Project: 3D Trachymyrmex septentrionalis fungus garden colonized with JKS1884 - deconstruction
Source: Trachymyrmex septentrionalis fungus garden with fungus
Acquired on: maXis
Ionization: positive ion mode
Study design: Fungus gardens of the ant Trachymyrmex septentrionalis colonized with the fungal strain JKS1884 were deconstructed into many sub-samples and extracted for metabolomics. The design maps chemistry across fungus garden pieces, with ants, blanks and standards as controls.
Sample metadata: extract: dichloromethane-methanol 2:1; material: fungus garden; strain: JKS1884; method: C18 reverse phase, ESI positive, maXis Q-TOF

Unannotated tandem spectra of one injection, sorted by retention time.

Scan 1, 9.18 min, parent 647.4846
picco 559.382: 15
picco 520.369: 28
picco 519.362: 100
picco 518.388: 13
picco 407.270: 17
picco 313.272: 9
picco 263.160: 8
picco 263.121: 9
picco 209.115: 8
picco 207.096: 12

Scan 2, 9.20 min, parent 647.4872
picco 521.369: 6
picco 520.367: 25
picco 519.364: 100
picco 335.145: 4
picco 313.271: 4
picco 263.125: 15
picco 207.098: 9

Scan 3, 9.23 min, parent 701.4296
picco 701.429: 100
picco 655.379: 5
picco 602.517: 8
picco 601.518: 6
picco 599.496: 5
picco 433.305: 4
picco 263.232: 4
picco 157.101: 4
picco 149.128: 4
picco 137.130: 4

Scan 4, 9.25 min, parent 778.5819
picco 778.581: 100
picco 496.315: 1
picco 184.074: 2

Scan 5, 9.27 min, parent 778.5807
picco 778.579: 100
picco 707.638: 1
picco 616.519: 1
picco 496.322: 1
picco 184.071: 2

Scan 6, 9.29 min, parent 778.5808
picco 778.582: 100
picco 776.549: 1
picco 708.632: 1
picco 707.642: 4
picco 706.638: 2
picco 616.524: 1
picco 348.288: 2
picco 186.043: 1
picco 184.072: 8
picco 161.108: 1

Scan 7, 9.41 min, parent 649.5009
picco 647.443: 33
picco 631.493: 33
picco 535.305: 32
picco 519.358: 60
picco 407.276: 73
picco 394.264: 51
picco 223.131: 60
picco 211.062: 100
picco 198.049: 46
picco 139.036: 55

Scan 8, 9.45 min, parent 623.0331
picco 623.033: 96
picco 620.705: 60
picco 558.019: 38
picco 540.008: 100
picco 477.993: 47
picco 475.994: 21
picco 455.991: 18
picco 415.976: 15
picco 413.977: 18
picco 393.970: 22

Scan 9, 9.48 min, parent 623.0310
picco 623.030: 100
picco 620.707: 55
picco 558.016: 30
picco 540.009: 77
picco 477.991: 38
picco 475.992: 24
picco 455.990: 15
picco 415.972: 14
picco 393.969: 21
picco 331.952: 12

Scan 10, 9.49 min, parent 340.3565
picco 340.355: 100
picco 323.349: 3
picco 322.345: 13
picco 294.311: 1
picco 266.285: 1
picco 126.128: 1
picco 112.114: 1
picco 109.104: 1
picco 98.098: 1
picco 97.102: 2

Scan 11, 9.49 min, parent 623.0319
picco 623.034: 82
picco 620.706: 67
picco 558.020: 41
picco 540.007: 100
picco 477.989: 32
picco 475.991: 23
picco 455.986: 20
picco 415.972: 15
picco 413.979: 16
picco 393.970: 34

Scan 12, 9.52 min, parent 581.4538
picco 579.634: 66
picco 579.512: 12
picco 578.628: 100
picco 324.356: 11
picco 303.232: 18
picco 302.222: 12
picco 301.217: 34
picco 300.325: 27
picco 296.332: 12
picco 282.281: 10

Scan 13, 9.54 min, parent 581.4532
picco 579.630: 54
picco 578.625: 100
picco 562.628: 10
picco 324.364: 9
picco 303.230: 11
picco 301.214: 49
picco 300.325: 25
picco 296.329: 7
picco 295.293: 7
picco 282.278: 7

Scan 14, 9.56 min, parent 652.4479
picco 649.734: 9
picco 608.396: 14
picco 607.393: 33
picco 552.328: 22
picco 551.328: 66
picco 497.273: 8
picco 496.267: 29
picco 495.265: 100
picco 439.199: 41
picco 383.137: 12

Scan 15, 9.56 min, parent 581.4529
picco 579.630: 68
picco 578.623: 100
picco 303.237: 9
picco 301.324: 14
picco 301.215: 31
picco 300.325: 16
picco 300.287: 11
picco 296.330: 9
picco 282.279: 23
picco 264.261: 9

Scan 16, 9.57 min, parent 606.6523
picco 606.656: 100
picco 551.320: 7
picco 496.270: 11
picco 495.268: 33
picco 439.200: 24
picco 352.390: 7
picco 325.208: 7
picco 324.202: 6
picco 296.325: 9
picco 267.269: 10

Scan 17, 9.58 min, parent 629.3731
picco 629.370: 100
picco 627.522: 6
picco 494.444: 2
picco 492.448: 3
picco 491.441: 18
picco 319.222: 3
picco 313.267: 2
picco 300.299: 2
picco 180.983: 2
picco 178.101: 2

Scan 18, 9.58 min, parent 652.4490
picco 650.741: 28
picco 649.742: 56
picco 648.739: 25
picco 608.398: 15
picco 607.384: 24
picco 552.331: 25
picco 551.329: 81
picco 496.266: 33
picco 495.263: 100
picco 439.205: 49

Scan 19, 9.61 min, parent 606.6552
picco 606.654: 100
picco 604.651: 8
picco 590.659: 4
picco 352.396: 6
picco 324.339: 6
picco 323.336: 11
picco 298.349: 4
picco 296.329: 5
picco 282.310: 4
picco 267.269: 12

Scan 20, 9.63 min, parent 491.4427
picco 491.437: 100
picco 489.424: 10
picco 326.818: 9
picco 298.309: 15
picco 282.077: 8
picco 206.160: 8
picco 194.190: 8
picco 138.087: 8
picco 137.098: 8
picco 111.006: 8

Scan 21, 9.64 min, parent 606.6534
picco 606.656: 100
picco 604.629: 3
picco 590.662: 3
picco 352.393: 13
picco 324.331: 3
picco 323.330: 12
picco 296.335: 6
picco 284.329: 4
picco 267.272: 8
picco 95.090: 4

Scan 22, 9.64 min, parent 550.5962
picco 550.593: 100
picco 548.616: 5
picco 548.570: 5
picco 534.592: 12
picco 356.384: 7
picco 300.327: 7
picco 296.331: 22
picco 284.328: 12
picco 268.268: 7
picco 267.268: 28

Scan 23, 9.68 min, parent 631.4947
picco 587.437: 15
picco 586.436: 42
picco 531.378: 24
picco 530.375: 70
picco 476.319: 6
picco 475.314: 26
picco 474.311: 100
picco 419.254: 6
picco 418.250: 23
picco 362.184: 6

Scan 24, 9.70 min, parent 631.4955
picco 587.437: 14
picco 586.436: 32
picco 532.382: 4
picco 531.379: 23
picco 530.375: 62
picco 476.318: 5
picco 475.316: 30
picco 474.312: 100
picco 419.251: 4
picco 418.250: 26

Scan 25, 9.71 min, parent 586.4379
picco 584.605: 6
picco 531.367: 12
picco 530.375: 27
picco 475.313: 31
picco 474.308: 100
picco 419.247: 14
picco 418.248: 49
picco 363.193: 7
picco 362.184: 20
picco 282.162: 7

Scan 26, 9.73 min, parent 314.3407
picco 314.336: 15
picco 312.354: 6
picco 283.317: 27
picco 282.314: 100
picco 268.305: 12
picco 254.284: 7
picco 226.250: 5
picco 184.210: 11
picco 171.205: 4
picco 156.178: 5

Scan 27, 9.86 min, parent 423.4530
picco 370.371: 62
picco 354.373: 83
picco 352.370: 81
picco 338.376: 72
picco 284.328: 100
picco 256.300: 61
picco 200.237: 68
picco 186.182: 37
picco 172.204: 43
picco 97.103: 52

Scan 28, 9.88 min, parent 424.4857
picco 424.485: 100
picco 422.478: 5
picco 380.388: 2
picco 352.364: 6
picco 338.379: 10
picco 336.363: 3
picco 284.338: 3
picco 256.299: 3
picco 228.273: 2
picco 200.238: 3

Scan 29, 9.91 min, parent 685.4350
picco 685.435: 100
picco 631.375: 4
picco 630.384: 7
picco 629.368: 11
picco 618.524: 4
picco 617.533: 14
picco 616.523: 19
picco 573.309: 5
picco 423.207: 6
picco 307.264: 6

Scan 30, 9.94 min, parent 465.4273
picco 465.427: 100
picco 462.489: 1
picco 421.195: 2
picco 356.388: 2
picco 340.396: 4
picco 338.381: 9
picco 336.354: 2
picco 297.239: 1
picco 282.313: 2
picco 235.131: 1

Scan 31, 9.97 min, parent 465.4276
picco 465.427: 100
picco 436.447: 1
picco 356.384: 5
picco 353.228: 1
picco 340.392: 2
picco 338.381: 3
picco 297.248: 1
picco 282.317: 1
picco 183.168: 1
picco 105.071: 1

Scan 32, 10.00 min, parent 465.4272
picco 465.426: 100
picco 422.437: 1
picco 378.403: 1
picco 356.389: 6
picco 340.387: 2
picco 338.378: 6
picco 310.362: 1
picco 282.316: 1
picco 215.256: 1
picco 121.102: 1

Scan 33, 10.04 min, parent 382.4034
picco 382.402: 100
picco 380.421: 16
picco 380.381: 4
picco 365.394: 2
picco 341.386: 2
picco 340.394: 2
picco 326.337: 3
picco 312.330: 4
picco 294.320: 2
picco 203.139: 2

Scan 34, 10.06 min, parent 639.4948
picco 639.493: 100
picco 637.695: 17
picco 636.700: 27
picco 359.252: 9
picco 357.388: 8
picco 356.387: 40
picco 337.275: 13
picco 324.361: 12
picco 303.227: 11
picco 282.314: 13

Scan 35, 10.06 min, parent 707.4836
picco 641.510: 8
picco 640.495: 42
picco 639.494: 100
picco 607.413: 6
picco 606.370: 6
picco 605.383: 11
picco 551.331: 6
picco 549.305: 10
picco 493.245: 5
picco 337.272: 5

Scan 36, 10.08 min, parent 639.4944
picco 639.493: 100
picco 636.699: 13
picco 359.251: 12
picco 357.392: 8
picco 356.388: 22
picco 337.270: 13
picco 303.228: 9
picco 298.309: 6
picco 163.147: 4
picco 95.088: 4

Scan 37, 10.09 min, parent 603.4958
picco 603.494: 100
picco 601.556: 1
picco 600.534: 1
picco 323.329: 2
picco 284.300: 1
picco 267.269: 2
picco 228.230: 1
picco 124.088: 1
picco 101.073: 1
picco 95.089: 1

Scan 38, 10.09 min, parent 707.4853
picco 705.596: 7
picco 641.500: 12
picco 640.499: 35
picco 639.497: 100
picco 607.383: 5
picco 551.321: 6
picco 495.264: 5
picco 493.256: 4
picco 337.274: 6
picco 303.227: 4

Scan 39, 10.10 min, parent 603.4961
picco 603.495: 100
picco 601.488: 1
picco 600.539: 1
picco 451.271: 1
picco 435.304: 1
picco 323.256: 1
picco 284.294: 2
picco 267.266: 1
picco 147.117: 1
picco 98.070: 1

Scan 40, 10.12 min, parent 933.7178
picco 933.713: 72
picco 845.626: 34
picco 822.632: 25
picco 821.630: 23
picco 806.601: 42
picco 805.613: 100
picco 804.614: 82
picco 803.618: 39
picco 694.506: 23
picco 680.493: 25

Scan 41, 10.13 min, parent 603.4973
picco 603.497: 100
picco 601.554: 9
picco 601.479: 10
picco 600.559: 4
picco 379.183: 4
picco 319.296: 3
picco 284.293: 5
picco 267.270: 8
picco 247.141: 3
picco 105.067: 3

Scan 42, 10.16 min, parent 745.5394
picco 745.541: 6
picco 727.525: 4
picco 659.456: 4
picco 658.450: 13
picco 657.452: 34
picco 505.333: 7
picco 492.320: 7
picco 434.311: 33
picco 433.309: 100
picco 335.220: 12

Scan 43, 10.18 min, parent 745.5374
picco 745.546: 7
picco 658.452: 15
picco 657.453: 25
picco 616.453: 10
picco 505.329: 10
picco 493.324: 8
picco 492.317: 20
picco 434.310: 31
picco 433.308: 100
picco 335.219: 19

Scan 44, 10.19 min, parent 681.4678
picco 615.484: 9
picco 614.484: 42
picco 613.484: 100
picco 608.391: 8
picco 607.387: 14
picco 552.325: 6
picco 551.324: 17
picco 496.268: 7
picco 495.266: 13
picco 301.213: 6

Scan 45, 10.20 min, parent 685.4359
picco 685.434: 100
picco 614.485: 1

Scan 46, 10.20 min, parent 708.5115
picco 664.454: 24
picco 663.450: 53
picco 609.395: 8
picco 608.391: 33
picco 607.388: 81
picco 552.330: 33
picco 551.326: 100
picco 496.267: 29
picco 495.263: 90
picco 439.202: 16

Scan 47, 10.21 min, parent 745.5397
picco 686.444: 13
picco 685.439: 25
picco 617.435: 32
picco 616.444: 35
picco 506.327: 14
picco 492.325: 14
picco 491.328: 13
picco 434.316: 29
picco 433.307: 100
picco 335.217: 14

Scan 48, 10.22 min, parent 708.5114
picco 664.453: 19
picco 663.451: 40
picco 609.393: 10
picco 608.390: 31
picco 607.389: 78
picco 552.329: 32
picco 551.327: 100
picco 496.267: 30
picco 495.263: 100
picco 439.202: 19

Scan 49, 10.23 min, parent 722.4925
picco 685.436: 100
picco 664.457: 7
picco 663.455: 16
picco 608.393: 12
picco 607.393: 28
picco 552.330: 16
picco 551.328: 44
picco 496.269: 13
picco 495.266: 45
picco 439.202: 9

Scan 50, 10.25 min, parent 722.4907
picco 685.431: 100
picco 664.456: 6
picco 663.452: 13
picco 608.390: 13
picco 607.389: 31
picco 552.329: 15
picco 551.327: 47
picco 496.266: 13
picco 495.263: 43
picco 439.202: 9

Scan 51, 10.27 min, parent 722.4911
picco 686.442: 4
picco 685.435: 100
picco 663.451: 10
picco 608.393: 8
picco 607.391: 19
picco 552.332: 9
picco 551.327: 27
picco 496.269: 7
picco 495.265: 27
picco 439.201: 5

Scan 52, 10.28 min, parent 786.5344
picco 663.449: 7
picco 608.397: 5
picco 607.393: 11
picco 552.335: 3
picco 551.326: 12
picco 495.269: 10
picco 184.077: 5
picco 125.086: 10
picco 124.088: 100
picco 123.094: 12

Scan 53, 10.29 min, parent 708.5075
picco 664.456: 20
picco 663.453: 46
picco 609.397: 7
picco 608.395: 31
picco 607.391: 79
picco 552.331: 33
picco 551.327: 100
picco 496.269: 27
picco 495.265: 87
picco 439.201: 16

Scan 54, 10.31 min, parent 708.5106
picco 664.457: 19
picco 663.452: 42
picco 608.393: 29
picco 607.390: 71
picco 553.336: 7
picco 552.331: 36
picco 551.327: 94
picco 496.268: 32
picco 495.265: 100
picco 439.203: 22

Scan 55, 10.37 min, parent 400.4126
picco 400.407: 5
picco 345.352: 8
picco 344.350: 48
picco 296.331: 7
picco 285.330: 6
picco 284.329: 25
picco 283.314: 21
picco 282.314: 100
picco 282.239: 5
picco 268.303: 5

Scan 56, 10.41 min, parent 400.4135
picco 397.447: 8
picco 368.386: 8
picco 345.349: 12
picco 344.349: 50
picco 311.293: 9
picco 284.323: 23
picco 283.317: 21
picco 282.316: 100
picco 268.294: 8
picco 175.110: 7

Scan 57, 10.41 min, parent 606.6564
picco 606.654: 100
picco 604.676: 4
picco 604.636: 7
picco 352.390: 4
picco 323.328: 13
picco 296.335: 5
picco 284.327: 4
picco 284.291: 7
picco 282.319: 4
picco 267.266: 9

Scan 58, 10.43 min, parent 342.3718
picco 342.370: 10
picco 340.390: 29
picco 282.311: 15
picco 273.298: 16
picco 272.293: 44
picco 256.295: 11
picco 255.288: 26
picco 254.284: 100
picco 184.201: 9
picco 170.191: 7

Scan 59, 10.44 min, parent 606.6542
picco 606.653: 100
picco 604.656: 4
picco 590.664: 5
picco 352.391: 6
picco 325.213: 3
picco 323.329: 8
picco 296.329: 7
picco 284.294: 7
picco 282.313: 4
picco 267.266: 13

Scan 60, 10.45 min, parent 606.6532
picco 606.654: 100
picco 604.672: 5
picco 591.647: 3
picco 590.652: 3
picco 354.366: 4
picco 352.392: 4
picco 340.388: 3
picco 323.330: 5
picco 296.333: 5
picco 267.268: 5

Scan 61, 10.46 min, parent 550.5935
picco 550.598: 100
picco 548.614: 5
picco 534.601: 6
picco 356.391: 12
picco 300.324: 6
picco 298.349: 5
picco 296.333: 34
picco 284.333: 7
picco 270.311: 5
picco 267.267: 31

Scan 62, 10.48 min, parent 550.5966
picco 550.596: 100
picco 548.606: 6
picco 534.587: 4
picco 356.388: 11
picco 326.385: 3
picco 300.324: 4
picco 296.329: 26
picco 284.330: 8
picco 268.275: 4
picco 267.269: 25

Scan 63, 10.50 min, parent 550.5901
picco 548.610: 31
picco 534.597: 24
picco 356.388: 27
picco 300.327: 18
picco 298.357: 12
picco 297.333: 26
picco 296.329: 100
picco 284.335: 23
picco 268.272: 14
picco 267.267: 78

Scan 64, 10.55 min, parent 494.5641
picco 494.563: 100
picco 492.552: 7
picco 338.378: 8
picco 336.798: 5
picco 301.326: 4
picco 300.324: 24
picco 284.332: 4
picco 282.318: 11
picco 242.284: 10
picco 240.269: 7

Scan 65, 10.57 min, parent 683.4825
picco 617.505: 13
picco 616.501: 59
picco 615.496: 100
picco 382.397: 4
picco 359.253: 4
picco 356.390: 4
picco 305.238: 3
picco 211.097: 3
picco 161.133: 3

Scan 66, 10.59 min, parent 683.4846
picco 681.733: 8
picco 680.718: 7
picco 661.698: 7
picco 617.488: 11
picco 616.498: 59
picco 615.493: 100
picco 495.271: 12
picco 415.242: 7
picco 359.260: 9
picco 313.278: 12

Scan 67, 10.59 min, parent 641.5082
picco 641.515: 100
picco 361.263: 5
picco 359.183: 5
picco 357.391: 9
picco 340.298: 5
picco 339.301: 6
picco 337.276: 8
picco 302.237: 5
picco 300.294: 5
picco 137.024: 7

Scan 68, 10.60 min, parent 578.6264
picco 578.626: 100
picco 576.643: 13
picco 326.377: 7
picco 324.365: 5
picco 301.326: 4
picco 300.326: 19
picco 296.336: 5
picco 270.316: 7
picco 267.270: 5
picco 177.055: 6

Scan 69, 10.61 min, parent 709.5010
picco 663.450: 6
picco 643.512: 9
picco 642.516: 44
picco 641.513: 100
picco 608.396: 6
picco 607.386: 11
picco 552.331: 7
picco 551.327: 19
picco 496.274: 9
picco 495.261: 18

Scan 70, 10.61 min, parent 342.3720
picco 342.373: 8
picco 340.394: 70
picco 310.351: 11
picco 282.313: 8
picco 273.305: 23
picco 272.295: 100
picco 254.282: 25
picco 226.265: 6
picco 212.241: 6
picco 188.198: 6

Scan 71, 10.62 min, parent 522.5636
picco 522.565: 100
picco 520.584: 9
picco 370.371: 9
picco 354.376: 6
picco 352.358: 8
picco 338.377: 5
picco 284.331: 4
picco 270.317: 4
picco 270.274: 5
picco 239.236: 6

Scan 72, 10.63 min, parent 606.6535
picco 606.655: 100
picco 604.677: 5
picco 354.372: 3
picco 352.390: 3
picco 328.364: 3
picco 324.334: 4
picco 323.329: 10
picco 296.328: 7
picco 284.293: 3
picco 267.266: 4

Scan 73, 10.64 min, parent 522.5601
picco 522.563: 100
picco 520.581: 10
picco 370.368: 7
picco 352.367: 4
picco 296.332: 5
picco 270.316: 5
picco 270.273: 4
picco 268.300: 4
picco 267.263: 4
picco 239.235: 5

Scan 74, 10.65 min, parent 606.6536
picco 606.654: 100
picco 604.671: 5
picco 604.640: 5
picco 352.390: 4
picco 352.354: 4
picco 328.359: 4
picco 323.331: 10
picco 296.332: 5
picco 284.333: 4
picco 267.265: 9

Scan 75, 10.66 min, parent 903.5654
picco 903.564: 87
picco 886.561: 29
picco 607.286: 43
picco 606.284: 85
picco 575.264: 27
picco 548.273: 20
picco 521.248: 47
picco 520.248: 100
picco 519.240: 27
picco 492.255: 28

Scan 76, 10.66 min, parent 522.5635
picco 522.562: 100
picco 520.574: 6
picco 370.369: 6
picco 352.356: 6
picco 338.378: 4
picco 296.332: 6
picco 270.316: 4
picco 268.297: 5
picco 267.268: 6
picco 239.239: 8

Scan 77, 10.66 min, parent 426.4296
picco 424.487: 100
picco 340.393: 7
picco 338.376: 12
picco 310.342: 3
picco 282.314: 6
picco 272.295: 3
picco 256.298: 6
picco 254.281: 5

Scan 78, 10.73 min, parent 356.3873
picco 356.383: 12
picco 354.408: 100
picco 244.262: 14
picco 228.263: 6
picco 226.249: 9
picco 160.131: 3

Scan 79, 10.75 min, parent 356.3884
picco 356.393: 8
picco 354.407: 100
picco 268.289: 4
picco 244.259: 10
picco 226.255: 10

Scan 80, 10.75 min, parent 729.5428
picco 729.544: 100
picco 712.540: 3
picco 687.445: 7
picco 686.438: 16
picco 685.438: 31
picco 449.290: 4
picco 433.294: 3
picco 335.218: 4
picco 333.203: 4
picco 136.016: 3

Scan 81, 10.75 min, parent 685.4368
picco 685.433: 100
picco 682.742: 4
picco 617.454: 3
picco 431.285: 4
picco 339.298: 3
picco 240.962: 3
picco 193.086: 3
picco 181.084: 4
picco 173.114: 3
picco 119.087: 3

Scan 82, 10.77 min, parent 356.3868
picco 356.391: 12
picco 354.408: 100
picco 354.300: 3
picco 338.379: 3
picco 310.296: 3
picco 244.262: 11
picco 226.252: 12
picco 118.122: 7

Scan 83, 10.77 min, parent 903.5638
picco 903.569: 29
picco 663.307: 8
picco 662.306: 36
picco 661.299: 100
picco 660.296: 10
picco 577.270: 9
picco 576.268: 32
picco 575.263: 60
picco 515.241: 19
picco 459.220: 9

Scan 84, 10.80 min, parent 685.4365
picco 685.430: 100
picco 683.635: 5
picco 666.671: 4
picco 615.498: 10
picco 603.479: 5
picco 505.333: 4
picco 446.984: 5
picco 211.086: 4
picco 177.170: 4
picco 111.078: 5

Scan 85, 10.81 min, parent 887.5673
picco 887.563: 100
picco 828.539: 2
picco 827.553: 8
picco 811.537: 2
picco 798.634: 2
picco 594.278: 2
picco 593.272: 3
picco 592.274: 2
picco 575.262: 4
picco 515.241: 2

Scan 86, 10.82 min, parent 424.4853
picco 424.485: 100
picco 422.469: 2
picco 338.379: 5
picco 301.327: 4
picco 300.322: 21
picco 284.326: 4
picco 272.292: 8
picco 256.300: 4
picco 254.287: 6
picco 229.270: 2

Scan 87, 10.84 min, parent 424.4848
picco 424.485: 100
picco 340.389: 3
picco 301.329: 6
picco 300.326: 17
picco 284.332: 4
picco 282.314: 5
picco 272.299: 5
picco 256.298: 3
picco 254.281: 7
picco 172.206: 3

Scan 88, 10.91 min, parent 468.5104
picco 466.533: 52
picco 356.388: 13
picco 338.378: 13
picco 315.310: 22
picco 314.303: 60
picco 300.324: 33
picco 296.292: 68
picco 273.298: 14
picco 272.295: 100
picco 267.265: 27

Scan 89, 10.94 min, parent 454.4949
picco 454.501: 11
picco 452.519: 100
picco 451.504: 9
picco 350.382: 9
picco 338.373: 9
picco 328.357: 26
picco 300.323: 53
picco 284.328: 17
picco 282.313: 18
picco 256.308: 9

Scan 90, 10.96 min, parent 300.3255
picco 300.324: 100
picco 298.344: 15
picco 283.327: 12
picco 282.310: 19
picco 198.107: 6

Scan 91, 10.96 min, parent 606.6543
picco 606.653: 100
picco 604.644: 7
picco 352.393: 4
picco 340.393: 3
picco 328.361: 4
picco 323.327: 4
picco 296.330: 4
picco 284.329: 7
picco 282.314: 3
picco 267.269: 5

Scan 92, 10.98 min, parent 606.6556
picco 606.657: 100
picco 604.662: 5
picco 590.656: 5
picco 352.395: 6
picco 323.331: 9
picco 298.319: 4
picco 296.332: 11
picco 284.300: 4
picco 270.319: 4
picco 267.269: 9

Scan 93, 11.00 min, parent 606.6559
picco 606.655: 100
picco 604.649: 2
picco 352.400: 4
picco 328.352: 5
picco 323.326: 5
picco 296.329: 5
picco 284.332: 3
picco 284.298: 5
picco 282.313: 3
picco 267.268: 6

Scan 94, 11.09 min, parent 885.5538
picco 885.553: 100
picco 825.528: 12
picco 758.580: 6
picco 757.589: 9
picco 593.275: 4
picco 575.270: 6
picco 573.505: 3
picco 532.260: 3
picco 515.242: 4
picco 461.228: 3

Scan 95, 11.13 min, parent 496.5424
picco 494.563: 47
picco 302.334: 3
picco 301.328: 26
picco 300.324: 100
picco 282.316: 10

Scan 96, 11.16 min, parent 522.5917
picco 522.593: 100
picco 520.581: 7
picco 352.362: 3
picco 323.330: 8
picco 296.334: 3
picco 270.315: 6
picco 270.269: 3
picco 268.300: 7
picco 267.262: 5
picco 239.236: 4

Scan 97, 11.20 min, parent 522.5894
picco 522.593: 100
picco 520.580: 9
picco 370.359: 3
picco 323.331: 9
picco 296.326: 6
picco 284.350: 3
picco 270.315: 7
picco 268.298: 13
picco 267.268: 7
picco 256.312: 3

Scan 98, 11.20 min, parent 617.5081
picco 617.506: 100
picco 615.574: 25
picco 614.591: 14
picco 576.605: 13
picco 539.989: 17
picco 339.290: 17
picco 317.098: 14
picco 313.199: 15
picco 307.154: 15
picco 266.291: 14

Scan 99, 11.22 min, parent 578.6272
picco 578.626: 100
picco 576.646: 9
picco 356.392: 4
picco 301.337: 6
picco 300.325: 25
picco 296.328: 6
picco 295.297: 4
picco 270.315: 6
picco 268.299: 11
picco 239.235: 9

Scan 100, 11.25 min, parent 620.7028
picco 620.706: 100
picco 618.689: 5
picco 618.520: 6
picco 602.628: 5
picco 558.014: 4
picco 540.011: 22
picco 477.986: 7
picco 455.984: 6
picco 300.331: 18
picco 300.300: 7
